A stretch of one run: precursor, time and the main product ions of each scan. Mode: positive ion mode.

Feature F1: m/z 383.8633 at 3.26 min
moz <- c(155.083, 183.150, 215.140, 240.171, 241.174, 255.148, 268.166, 272.162, 286.171, 324.171, 369.222, 371.205, 374.206)
intensity <- c(0.59, 0.39, 1.00, 0.62, 0.31, 0.23, 0.58, 0.34, 0.22, 0.19, 0.21, 0.24, 0.24)

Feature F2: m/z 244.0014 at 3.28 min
moz <- c(170.097, 187.123, 215.118)
intensity <- c(0.30, 1.00, 0.41)

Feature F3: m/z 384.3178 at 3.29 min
moz <- c(155.082, 169.134, 171.115, 215.140, 216.143, 226.156, 229.155, 235.118, 240.171, 254.150, 255.134, 266.123, 268.164, 269.167, 270.147, 272.161, 273.162, 284.140, 292.142, 306.145, 339.240, 363.178)
intensity <- c(0.15, 0.02, 0.02, 1.00, 0.15, 0.03, 0.02, 0.02, 0.04, 0.06, 0.09, 0.03, 0.04, 0.02, 0.02, 0.53, 0.07, 0.02, 0.02, 0.02, 0.03, 0.02)

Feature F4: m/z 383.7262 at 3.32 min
moz <- c(155.082, 169.134, 171.113, 173.094, 177.114, 183.151, 215.140, 216.143, 226.157, 229.154, 235.123, 240.171, 254.149, 255.136, 259.133, 268.165, 272.161, 273.164, 283.141, 284.145, 286.173, 340.218, 363.182)
intensity <- c(0.11, 0.03, 0.04, 0.01, 0.01, 0.02, 1.00, 0.07, 0.03, 0.04, 0.01, 0.03, 0.05, 0.02, 0.02, 0.04, 0.42, 0.04, 0.02, 0.01, 0.02, 0.01, 0.02)

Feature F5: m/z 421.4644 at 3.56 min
moz <- c(183.149, 211.145, 212.147, 227.104, 236.144, 238.153, 285.177, 286.177, 306.106, 307.108, 315.198, 326.172, 349.708, 350.210, 360.191, 376.712, 383.205, 390.752, 397.206, 401.218, 419.187)
intensity <- c(0.07, 1.00, 0.11, 0.05, 0.05, 0.07, 0.04, 0.04, 0.05, 0.05, 0.04, 0.06, 0.07, 0.05, 0.05, 0.05, 0.04, 0.11, 0.05, 0.04, 0.04)

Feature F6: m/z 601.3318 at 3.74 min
moz <- c(183.125, 217.133, 223.120, 244.130, 245.129, 263.140, 285.156, 292.176, 314.172, 320.172, 321.175, 328.167, 414.249, 439.245, 440.248, 443.226, 456.270, 467.241, 502.276, 503.278, 540.285, 582.304, 583.303, 599.330, 601.336)
intensity <- c(0.02, 0.02, 0.03, 0.02, 0.01, 0.01, 0.03, 0.02, 0.02, 0.03, 0.01, 0.02, 0.01, 0.10, 0.03, 0.01, 0.01, 0.02, 0.05, 0.02, 0.01, 0.03, 0.01, 1.00, 0.10)

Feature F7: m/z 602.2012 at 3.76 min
moz <- c(211.145, 217.121, 223.119, 244.131, 245.129, 285.155, 314.171, 320.172, 321.176, 321.713, 328.166, 341.181, 361.191, 425.217, 434.268, 439.245, 440.247, 443.232, 467.241, 474.209, 476.257, 484.266, 499.256, 499.759, 502.276, 503.280, 538.938, 539.270, 540.276, 541.815, 542.317, 542.815, 582.299, 583.307, 599.330, 600.333)
intensity <- c(0.03, 0.04, 0.03, 0.02, 0.03, 0.03, 0.06, 0.08, 0.02, 0.02, 0.03, 0.04, 0.02, 0.02, 0.05, 0.10, 0.05, 0.02, 0.02, 0.02, 0.02, 0.02, 0.04, 0.05, 0.05, 0.03, 0.02, 0.02, 0.02, 0.11, 0.06, 0.02, 0.02, 0.02, 1.00, 0.57)

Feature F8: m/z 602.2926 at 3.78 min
moz <- c(183.125, 211.146, 217.119, 223.122, 240.146, 244.128, 245.113, 250.119, 285.154, 314.171, 320.173, 321.169, 341.182, 391.204, 397.218, 429.257, 429.760, 439.246, 440.243, 474.206, 481.260, 481.761, 490.261, 499.258, 499.759, 502.272, 503.280, 538.937, 539.272, 539.610, 541.814, 542.315, 542.815, 582.304, 599.329, 600.333)
intensity <- c(0.04, 0.16, 0.07, 0.05, 0.06, 0.04, 0.04, 0.04, 0.06, 0.12, 0.05, 0.04, 0.06, 0.03, 0.04, 0.15, 0.07, 0.13, 0.05, 0.08, 0.04, 0.04, 0.03, 0.09, 0.06, 0.08, 0.05, 0.06, 0.06, 0.03, 0.16, 0.09, 0.06, 0.05, 1.00, 0.56)

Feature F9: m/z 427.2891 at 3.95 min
moz <- c(197.128, 213.122, 213.159, 215.139, 229.154, 230.158, 244.133, 314.207, 326.207, 326.706, 327.207, 327.709, 417.217, 418.211)
intensity <- c(0.13, 0.10, 0.14, 0.17, 0.53, 0.10, 0.15, 0.20, 0.10, 1.00, 0.70, 0.27, 0.24, 0.18)

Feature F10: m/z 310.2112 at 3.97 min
moz <- c(304.195)
intensity <- c(1.00)

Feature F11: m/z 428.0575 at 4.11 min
moz <- c(169.135, 170.137, 183.150, 184.153, 197.129, 198.132, 199.136, 211.145, 212.148, 213.150, 215.140, 216.142, 218.213, 237.140, 282.217, 292.129, 310.212, 311.217, 312.191, 312.222, 313.195, 314.208, 413.731, 414.235, 424.265, 425.276, 426.277)
intensity <- c(0.27, 0.04, 0.35, 0.07, 0.38, 0.08, 0.02, 1.00, 0.23, 0.05, 0.14, 0.05, 0.03, 0.02, 0.03, 0.02, 0.21, 0.09, 0.13, 0.03, 0.09, 0.03, 0.05, 0.02, 0.03, 0.16, 0.07)

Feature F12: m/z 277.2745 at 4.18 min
moz <- c(167.082, 168.086, 183.149, 184.109, 189.113, 195.077, 196.061, 210.160, 211.144, 212.103, 212.147, 220.146, 221.130, 229.155, 230.157, 234.159, 238.156, 239.138, 254.169, 262.155, 263.139, 264.136, 267.137, 268.165)
intensity <- c(0.38, 0.08, 0.48, 0.30, 0.12, 0.53, 0.21, 0.08, 0.40, 1.00, 0.09, 0.09, 0.08, 0.51, 0.17, 0.14, 0.14, 0.38, 0.33, 0.08, 0.28, 0.22, 0.15, 0.09)

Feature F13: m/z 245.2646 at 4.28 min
moz <- c(153.068, 154.075, 155.078, 170.096, 172.114, 199.121, 201.142, 217.134, 218.135)
intensity <- c(0.10, 0.87, 0.10, 0.08, 0.54, 0.17, 0.09, 1.00, 0.18)

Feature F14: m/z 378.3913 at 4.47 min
moz <- c(157.062, 167.082, 175.073, 184.108, 185.111, 195.077, 201.124, 203.067, 211.145, 212.104, 213.089, 213.106, 229.155, 230.157, 239.140, 255.061, 263.138, 264.135, 267.134, 270.147, 282.108, 288.157, 298.140, 300.117, 308.160, 309.144, 310.100, 310.147, 316.150, 325.188, 326.168, 343.197, 354.165, 369.689)
intensity <- c(0.09, 0.23, 0.26, 0.35, 0.07, 0.11, 0.18, 0.47, 0.17, 0.85, 0.07, 0.12, 1.00, 0.21, 0.17, 0.08, 0.07, 0.12, 0.16, 0.13, 0.09, 0.09, 0.15, 0.15, 0.10, 0.47, 0.12, 0.15, 0.33, 0.11, 0.07, 0.13, 0.15, 0.11)

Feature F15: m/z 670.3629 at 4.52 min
moz <- c(184.109, 195.078, 201.124, 212.104, 213.107, 229.119, 229.156, 230.158, 231.160, 264.134, 292.129, 309.147, 325.187, 326.171, 327.130, 327.172, 343.197, 344.199, 377.218, 394.246, 395.193, 395.230, 422.239, 423.187, 423.224, 424.228, 440.213, 440.251, 441.218, 441.253, 442.255, 538.252, 564.300, 651.334, 652.335, 668.359)
intensity <- c(0.05, 0.03, 0.05, 0.55, 0.07, 0.04, 1.00, 0.13, 0.02, 0.03, 0.03, 0.05, 0.02, 0.09, 0.02, 0.03, 0.10, 0.03, 0.03, 0.02, 0.02, 0.01, 0.02, 0.01, 0.09, 0.02, 0.06, 0.89, 0.02, 0.24, 0.04, 0.02, 0.02, 0.04, 0.02, 0.04)

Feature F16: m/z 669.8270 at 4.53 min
moz <- c(167.082, 184.109, 195.077, 201.124, 212.104, 213.106, 229.119, 229.156, 230.159, 231.160, 264.135, 267.134, 292.129, 309.149, 325.187, 326.171, 327.171, 334.685, 343.198, 344.199, 377.218, 395.191, 405.213, 422.239, 423.223, 424.183, 424.227, 440.214, 440.251, 441.219, 441.253, 442.256, 537.266, 538.250, 651.334, 652.337)
intensity <- c(0.01, 0.06, 0.03, 0.05, 0.50, 0.06, 0.04, 0.98, 0.13, 0.01, 0.02, 0.01, 0.02, 0.05, 0.02, 0.09, 0.02, 0.01, 0.10, 0.02, 0.03, 0.02, 0.01, 0.02, 0.08, 0.01, 0.02, 0.05, 1.00, 0.01, 0.24, 0.04, 0.02, 0.02, 0.04, 0.02)

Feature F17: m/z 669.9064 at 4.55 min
moz <- c(184.109, 195.077, 201.124, 212.104, 213.107, 229.119, 229.155, 230.159, 231.161, 264.134, 292.129, 309.148, 325.188, 326.171, 327.172, 334.685, 343.198, 344.201, 377.218, 395.192, 405.212, 422.240, 423.187, 423.223, 424.226, 440.214, 440.251, 441.216, 441.253, 442.255, 537.266, 538.250, 564.301, 651.334, 652.338, 668.362)
intensity <- c(0.04, 0.03, 0.06, 0.51, 0.05, 0.05, 0.99, 0.13, 0.02, 0.03, 0.03, 0.06, 0.01, 0.11, 0.02, 0.03, 0.13, 0.02, 0.03, 0.02, 0.01, 0.02, 0.01, 0.09, 0.02, 0.07, 1.00, 0.02, 0.24, 0.04, 0.02, 0.01, 0.02, 0.06, 0.01, 0.14)

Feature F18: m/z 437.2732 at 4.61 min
moz <- c(181.134, 183.150, 209.130, 211.145, 213.124, 215.140, 229.156, 230.160, 277.170, 324.191, 326.208, 327.210)
intensity <- c(0.07, 0.16, 0.17, 0.18, 0.14, 0.05, 0.80, 0.09, 0.09, 0.06, 1.00, 0.21)

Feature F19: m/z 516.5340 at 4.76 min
moz <- c(215.139, 216.143, 245.129, 284.140, 300.194, 302.151, 362.206, 399.201, 419.724, 429.259, 439.292, 440.295, 441.298, 467.235)
intensity <- c(0.89, 0.10, 0.05, 0.14, 0.05, 0.10, 0.11, 0.06, 0.10, 0.05, 1.00, 0.28, 0.06, 0.08)

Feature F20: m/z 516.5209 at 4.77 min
moz <- c(215.140, 216.142, 284.138, 302.150, 362.212, 399.203, 419.724, 439.292, 440.296, 453.271, 479.281)
intensity <- c(0.37, 0.09, 0.04, 0.05, 0.05, 0.08, 0.08, 1.00, 0.18, 0.04, 0.05)

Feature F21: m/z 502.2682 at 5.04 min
moz <- c(169.134, 181.098, 197.129, 209.092, 215.139, 216.144, 227.105, 229.156, 230.114, 249.159, 254.149, 258.109, 264.132, 272.161, 273.161, 275.102, 280.165, 292.129, 293.130, 295.152, 310.212, 338.135, 355.160, 363.177, 367.235, 390.213, 393.250, 404.144, 421.170, 422.174, 446.215, 474.211, 483.286, 483.789, 484.289, 502.271)
intensity <- c(0.13, 0.20, 0.20, 0.06, 1.00, 0.07, 0.06, 0.06, 0.08, 0.07, 0.06, 0.14, 0.16, 0.38, 0.08, 0.06, 0.13, 0.66, 0.11, 0.05, 0.11, 0.10, 0.12, 0.07, 0.11, 0.05, 0.06, 0.06, 0.20, 0.12, 0.09, 0.06, 0.30, 0.14, 0.07, 0.09)

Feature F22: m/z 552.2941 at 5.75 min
moz <- c(183.151, 211.146, 213.089, 217.134, 218.136, 229.155, 230.114, 231.118, 235.146, 236.148, 245.129, 252.135, 253.137, 263.138, 268.163, 324.194, 326.208, 327.214, 337.224, 338.226, 342.234, 360.191, 365.219, 366.222, 399.202, 400.210, 436.292, 439.290, 440.294, 441.291, 484.292, 496.255)
intensity <- c(0.10, 0.07, 0.20, 0.21, 0.05, 0.10, 1.00, 0.14, 0.16, 0.09, 0.10, 0.15, 0.05, 0.14, 0.05, 0.08, 0.13, 0.05, 0.36, 0.10, 0.04, 0.07, 0.36, 0.07, 0.17, 0.06, 0.06, 0.20, 0.06, 0.05, 0.05, 0.05)

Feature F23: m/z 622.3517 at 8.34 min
moz <- c(200.013, 201.007, 201.059, 203.002, 203.021, 215.022, 217.017, 217.037, 219.033, 225.057, 227.058, 242.061, 243.065, 244.067, 245.068, 260.072, 261.077, 263.079, 267.069, 285.078, 286.080, 287.078, 302.081, 302.191, 303.089, 304.093, 305.090, 306.094, 307.084, 315.087, 387.203, 389.199, 415.199, 431.197, 433.208, 618.343)
intensity <- c(0.16, 0.10, 0.09, 0.10, 0.13, 0.38, 0.13, 0.10, 0.09, 0.28, 0.09, 0.63, 0.53, 0.17, 0.11, 0.26, 0.15, 0.27, 0.10, 0.33, 0.18, 0.18, 0.12, 0.10, 1.00, 0.31, 0.52, 0.09, 0.16, 0.15, 0.26, 0.13, 0.16, 0.18, 0.09, 0.21)

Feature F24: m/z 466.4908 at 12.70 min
moz <- c(233.224, 251.235, 294.279, 295.283, 296.285, 325.274, 326.277, 327.279)
intensity <- c(0.03, 0.03, 1.00, 0.17, 0.04, 0.83, 0.28, 0.05)

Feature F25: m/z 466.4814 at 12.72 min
moz <- c(216.063, 294.279, 295.282, 296.284, 325.274, 326.277, 327.280)
intensity <- c(0.03, 1.00, 0.28, 0.02, 0.71, 0.22, 0.04)

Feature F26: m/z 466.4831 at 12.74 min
moz <- c(216.065, 251.236, 293.210, 294.280, 295.283, 296.286, 325.274, 326.277)
intensity <- c(0.02, 0.02, 0.02, 1.00, 0.29, 0.04, 0.37, 0.11)

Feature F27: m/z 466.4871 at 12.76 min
moz <- c(251.238, 294.279, 295.283, 310.754, 325.274, 326.278)
intensity <- c(0.02, 1.00, 0.32, 0.02, 0.18, 0.06)

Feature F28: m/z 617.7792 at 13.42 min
moz <- c(298.274, 299.279, 317.249, 319.223, 320.256, 321.260, 322.262, 595.541)
intensity <- c(0.10, 0.02, 0.01, 0.03, 1.00, 0.21, 0.03, 0.01)

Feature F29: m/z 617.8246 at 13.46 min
moz <- c(298.274, 299.277, 319.226, 320.228, 320.257, 321.259)
intensity <- c(0.10, 0.02, 0.03, 0.03, 1.00, 0.17)

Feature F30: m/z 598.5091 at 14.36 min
moz <- c(175.148, 181.161, 207.178, 211.169, 235.242, 245.227, 253.251, 263.238, 264.243, 281.248, 282.252, 297.240, 299.257, 300.259, 301.139, 321.238, 579.496, 598.512)
intensity <- c(0.06, 0.05, 0.04, 0.07, 0.06, 0.28, 0.18, 0.40, 0.10, 1.00, 0.19, 0.09, 0.22, 0.05, 0.06, 0.04, 0.12, 0.06)

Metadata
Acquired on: maXis 4G
Study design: Method development for SPL-MS2, a data acquisition approach for LC-MS2 of myxobacterial extracts, compared with standard auto-MS2. Two Sorangium cellulosum strains were grown in several media, and extracts pooled from three biological replicates were measured in technical triplicate, together with medium blanks.
Sample: run type: blank; method: SPL-MS2
Data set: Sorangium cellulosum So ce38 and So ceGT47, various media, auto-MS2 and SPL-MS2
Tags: myxobacteria, Sorangium cellulosum, SPL-MS2
MassIVE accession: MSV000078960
